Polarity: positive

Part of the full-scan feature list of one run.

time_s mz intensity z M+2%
856 549.425 1.6e1 - -
856 335.269 1.1e1 - -
856 504.472 8.1e0 - -
857 115.971 2.4e1 - -
857 615.420 1.7e1 - -
857 490.449 8.1e0 - -
858 243.892 5.6e1 - -
858 622.629 1.2e1 - -
858 417.246 1.1e1 - -
859 145.961 3.2e1 - -
859 634.435 1.1e1 - -
859 616.421 1.7e1 - -
859 634.627 1.4e1 - -
859 636.632 9.1e0 - -
859 605.583 8.1e0 - -
860 284.914 3.0e1 - -
860 115.967 3.0e1 - -
860 154.975 1.1e1 - -
861 182.968 4.1e1 - -
861 241.892 2.6e1 - -
861 144.983 1.8e1 - -
861 101.508 1.6e1 - -
861 100.963 1.1e1 - -
861 167.996 8.1e0 - -
861 145.955 2.9e1 - -
861 443.339 1.5e1 - -
861 554.581 1.0e1 - -
862 101.011 1.2e1 - -
862 291.891 1.2e1 - -
862 576.562 1.1e1 - -
862 746.573 1.0e1 - -
862 580.589 1.5e1 - -
863 608.614 1.1e1 - -
863 524.511 1.0e1 - -
863 223.995 2.9e1 - -
864 492.473 1.4e1 - -
864 378.360 1.2e1 - -
864 138.975 1.2e1 - -
864 466.437 2.0e1 - -
864 117.961 1.5e1 - -
864 125.971 1.2e1 - -
864 672.658 7.8e0 - -
865 399.309 1.8e1 - -
866 165.993 2.0e1 - -
866 506.491 1.2e1 - -
866 113.018 4.0e1 - -
866 554.579 1.6e1 - -
866 156.994 1.1e1 - -
866 507.486 1.0e1 - -
867 284.919 3.0e1 - -
867 101.511 1.5e1 - -
867 141.961 3.0e1 - -
868 186.982 3.8e1 - -
868 574.542 1.0e1 - -
868 538.557 1.4e1 - -
869 286.917 1.4e1 - -
870 313.918 9.4e0 - -
870 668.611 7.1e0 - -
870 102.129 7.4e0 - -
870 125.969 7.1e0 - -
871 512.538 1.4e1 - -
872 608.625 2.2e1 - -
872 530.481 1.2e1 - -
872 428.440 7.4e0 - -
872 538.546 1.2e1 - -
872 399.318 1.0e1 - -
873 580.597 1.8e1 - -
873 492.466 1.5e1 - -
873 494.818 7.1e0 - -
874 494.479 1.7e1 1 -
874 286.913 1.5e1 - -
874 530.464 8.1e0 - -
874 223.993 2.2e1 - -
875 536.540 1.5e1 - -
875 576.554 1.4e1 - -
875 291.892 8.1e0 - -
875 541.555 7.1e0 - -
875 182.972 3.4e1 - -
875 522.511 1.6e1 - -
875 508.500 1.5e1 - -
875 138.982 1.4e1 - -
876 506.492 2.0e1 - -
876 615.232 7.1e0 - -
876 115.967 2.6e1 - -
877 596.630 1.6e1 - -
877 646.642 1.1e1 - -
877 565.543 9.1e0 - -
877 564.565 2.3e1 - -
877 244.893 1.6e1 - -
877 101.511 1.2e1 - -
878 256.270 5.2e1 - -
878 284.915 2.7e1 - -
878 548.526 2.0e1 - -
878 256.267 5.4e1 - -
878 141.961 2.9e1 - -
878 223.998 2.9e1 - -
878 114.012 9.1e0 - -
878 443.330 7.1e0 - -
879 141.001 4.6e1 - -
879 618.604 1.5e1 - -
879 182.966 3.9e1 - -
879 311.263 3.9e1 - -
879 241.894 2.1e1 - -
879 520.492 1.7e1 - -
879 483.299 1.6e1 - -
879 313.912 1.2e1 - -
880 550.543 2.0e1 - -
880 256.918 1.4e1 - -
880 338.348 1.4e1 - -
880 113.970 1.2e1 - -
880 100.962 1.1e1 - -
880 530.485 1.0e1 - -
880 720.731 7.4e0 - -
881 270.103 4.9e1 - -
881 592.588 2.7e1 - -
881 594.607 2.2e1 - -
881 165.995 1.6e1 - -
881 102.097 7.8e0 - -
881 142.994 2.4e1 - -
881 453.794 1.1e1 - -
881 302.977 7.1e0 - -
882 141.984 5.2e1 - -
882 448.263 3.9e1 1 -
882 546.507 1.5e1 - -
883 422.389 1.5e1 - -
883 650.667 1.3e1 - -
883 608.624 2.1e1 - -
883 271.106 2.1e1 - -
883 551.517 1.2e1 - -
883 285.917 8.1e0 - -
884 494.480 2.6e1 - -
884 468.464 2.1e1 - -
884 648.666 1.7e1 - -
884 110.025 1.7e1 - -
884 672.642 1.0e1 - -
884 429.341 8.1e0 - -
884 639.136 2.3e1 - -
884 529.405 8.6e0 - -
885 271.102 2.3e1 - -
885 540.198 2.1e1 - -
885 554.568 1.5e1 - -
885 498.509 1.2e1 - -
885 609.631 8.1e0 - -
885 448.270 4.9e1 - -
885 550.533 2.2e1 - -
886 564.561 2.2e1 - -
886 312.265 1.9e1 - -
886 562.550 1.6e1 - -
886 602.565 1.5e1 - -
886 512.516 1.4e1 - -
886 478.446 1.1e1 - -
886 544.495 1.0e1 - -
886 433.253 9.1e0 - -
886 110.019 2.0e1 - -
886 614.567 1.9e1 - -
886 624.648 1.6e1 - -
886 138.983 1.5e1 - -
886 256.925 1.1e1 - -
886 464.434 9.1e0 - -
887 311.266 5.4e1 - -
887 484.490 1.7e1 - -
887 644.632 1.6e1 - -
887 114.016 1.5e1 - -
887 537.200 1.3e1 - -
887 965.558 8.1e0 - -
887 427.304 7.6e0 - -
887 579.564 1.4e1 - -
887 621.614 1.1e1 - -
887 927.267 1.0e1 - -
888 508.501 3.5e1 - -
888 580.590 2.2e1 - -
888 514.533 1.0e1 - -
888 650.677 1.6e1 - -
888 646.624 1.5e1 - -
889 182.967 4.7e1 - -
889 142.995 2.5e1 - -
889 480.464 2.4e1 - -
889 648.654 2.2e1 - -
889 241.889 2.1e1 - -
889 715.208 1.0e1 - -
889 522.516 4.1e1 - -
889 550.547 2.9e1 - -
889 674.652 1.1e1 - -
889 597.611 7.9e0 - -
890 541.200 4.2e1 - -
890 536.518 2.5e1 - -
890 569.616 1.1e1 - -
890 182.194 1.1e1 - -
890 664.671 2.0e1 - -
890 618.621 1.9e1 - -
890 558.512 1.2e1 - -
890 146.979 1.1e1 - -
890 302.988 1.0e1 - -
891 290.614 2.1e1 - -
891 512.526 1.8e1 - -
891 448.257 4.2e1 - -
891 568.578 2.8e1 - -
891 144.988 2.5e1 - -
891 124.966 1.1e1 - -
892 496.487 2.9e1 - -
892 548.521 2.3e1 - -
892 506.276 2.1e1 - -
892 607.594 1.5e1 - -
892 640.117 9.1e0 - -
892 147.949 8.1e0 - -
892 311.262 5.2e1 - -
892 245.885 4.7e1 1 -
892 582.604 2.0e1 - -
892 646.634 1.9e1 - -
892 616.589 1.6e1 - -
892 686.648 1.6e1 - -
892 688.673 9.1e0 - -
893 448.269 4.1e1 - -
893 592.597 2.3e1 - -
893 113.969 1.6e1 - -
893 586.545 1.3e1 - -
893 619.451 8.1e0 - -
893 554.568 2.1e1 - -
893 244.892 2.0e1 - -
893 313.904 1.4e1 - -
893 542.568 1.1e1 - -
893 438.415 9.1e0 - -
893 102.131 9.1e0 - -
894 282.290 5.4e1 - -
894 580.584 2.3e1 - -
894 509.512 1.4e1 - -
894 647.629 1.3e1 - -
894 635.652 1.3e1 - -
894 145.959 4.1e1 - -
894 538.552 2.7e1 - -
894 286.917 2.4e1 - -
894 662.659 2.2e1 - -
894 567.567 1.6e1 - -
894 624.637 1.5e1 - -
894 290.611 1.5e1 - -
894 154.977 1.1e1 - -
895 636.653 3.0e1 - -
895 525.514 1.6e1 - -
895 528.456 1.2e1 - -
895 125.977 1.1e1 - -
896 506.479 2.9e1 - -
896 588.561 2.1e1 - -
896 271.101 1.8e1 - -
896 638.664 1.7e1 - -
896 607.616 1.6e1 - -
896 595.615 1.5e1 - -
896 609.616 1.5e1 - -
896 534.506 3.0e1 - -
896 182.192 1.3e1 - -
896 468.287 8.1e0 - -
897 453.794 2.8e1 - -
897 484.478 2.1e1 - -
897 215.890 1.1e1 - -
897 522.512 3.4e1 - -
897 616.573 2.0e1 - -
897 602.573 2.0e1 - -
897 167.993 1.6e1 - -
898 505.261 5.2e1 - -
898 565.560 1.6e1 - -
898 452.427 1.3e1 - -
898 182.965 4.8e1 - -
898 536.515 3.4e1 - -
898 590.579 2.9e1 - -
898 117.961 2.4e1 - -
898 246.894 1.3e1 - -
898 649.647 1.2e1 - -
898 274.907 8.1e0 - -
899 576.557 2.8e1 - -
899 167.987 1.6e1 - -
899 101.965 1.5e1 - -
899 605.571 1.5e1 - -
899 597.622 1.3e1 - -
899 927.289 1.2e1 - -
899 562.537 2.6e1 - -
899 100.963 2.1e1 - -
899 470.470 1.5e1 - -
900 492.464 2.3e1 - -
900 591.565 1.9e1 - -
900 509.498 1.6e1 - -
900 586.554 1.4e1 - -
900 144.984 4.5e1 - -
900 608.613 3.3e1 - -
900 548.524 2.9e1 - -
900 314.287 2.0e1 - -
900 639.132 2.0e1 - -
900 156.995 2.0e1 - -
900 621.616 1.6e1 - -
900 704.703 1.3e1 - -
900 102.127 1.3e1 - -
900 112.084 7.7e0 - -
901 526.536 3.1e1 - -
901 593.588 1.6e1 - -
901 113.520 1.3e1 - -
901 547.499 1.2e1 - -
901 550.546 3.0e1 - -
901 454.437 1.5e1 - -
901 637.671 1.1e1 - -
902 524.530 3.5e1 - -
902 138.985 3.0e1 - -
902 579.581 2.0e1 - -
902 187.989 1.0e1 - -
902 285.918 1.0e1 - -
902 620.621 3.1e1 - -
902 467.285 2.6e1 - -
902 650.665 2.4e1 - -
902 644.616 2.1e1 - -
902 521.491 1.6e1 - -
902 511.521 1.3e1 - -
902 540.220 1.3e1 - -
902 476.427 8.1e0 - -
903 245.885 5.1e1 - -
903 302.986 2.4e1 - -
903 338.353 2.1e1 - -
903 539.550 1.9e1 - -
903 244.897 1.5e1 - -
903 530.476 1.3e1 - -
903 247.893 1.1e1 - -
903 102.131 1.0e1 - -
903 486.504 8.1e0 - -
903 542.223 1.9e1 - -
903 572.525 1.8e1 - -
903 687.146 1.5e1 - -
904 636.655 3.2e1 - -
904 520.497 3.1e1 - -
904 506.475 2.7e1 - -
904 568.600 2.6e1 - -
904 525.538 1.7e1 - -
904 124.969 1.2e1 - -
904 468.278 1.0e1 - -
904 304.899 8.5e0 - -
904 496.493 3.4e1 - -
904 560.522 2.6e1 - -
904 616.585 2.2e1 - -
904 137.973 1.2e1 - -
905 541.217 5.3e1 - -
905 101.510 5.2e1 - -
905 596.616 3.0e1 - -
905 314.280 2.9e1 - -
905 660.659 2.2e1 - -
905 678.696 2.1e1 - -
905 112.970 1.4e1 - -
905 519.471 1.3e1 - -
905 547.495 1.1e1 - -
905 555.584 1.0e1 - -
905 634.642 3.3e1 - -
905 156.992 2.0e1 - -
906 590.582 2.7e1 - -
906 512.523 2.4e1 1 -
906 449.281 2.2e1 - -
906 642.610 1.9e1 - -
906 662.661 1.9e1 - -
906 609.636 1.8e1 - -
906 672.666 1.8e1 - -
906 113.524 1.7e1 - -
906 629.590 1.3e1 - -
906 625.667 1.2e1 - -
906 494.470 3.4e1 - -
906 562.536 3.1e1 - -
906 182.193 1.9e1 - -
906 102.512 1.4e1 - -
906 704.731 1.3e1 - -
906 113.520 1.3e1 - -
906 656.618 1.1e1 - -
906 111.786 8.1e0 - -
907 223.994 5.2e1 - -
907 138.979 3.7e1 - -
907 520.505 3.1e1 - -
907 465.277 2.8e1 - -
907 246.884 1.6e1 - -
907 643.598 9.6e0 - -
907 429.324 9.1e0 - -
907 101.074 5.1e1 - -
907 165.994 4.7e1 - -
907 142.993 3.9e1 - -
907 565.567 2.4e1 - -
907 581.582 2.2e1 - -
907 649.660 2.1e1 - -
907 670.638 1.6e1 - -
907 215.892 1.0e1 - -
907 682.177 1.0e1 - -
907 163.995 7.1e0 - -
908 552.560 4.9e1 - -
908 114.018 3.4e1 - -
908 648.659 2.8e1 - -
908 558.508 2.2e1 - -
908 149.029 8.6e0 - -
908 566.570 4.2e1 - -
908 470.475 1.9e1 - -
908 528.441 1.5e1 - -
909 156.996 2.7e1 - -
909 624.659 2.7e1 - -
909 100.959 2.5e1 - -
909 223.994 5.2e1 - -
909 594.600 4.2e1 - -
909 688.661 2.2e1 - -
909 658.645 1.9e1 - -
909 466.430 1.6e1 - -
909 559.508 1.1e1 - -
909 481.461 1.1e1 - -
909 380.348 1.0e1 - -
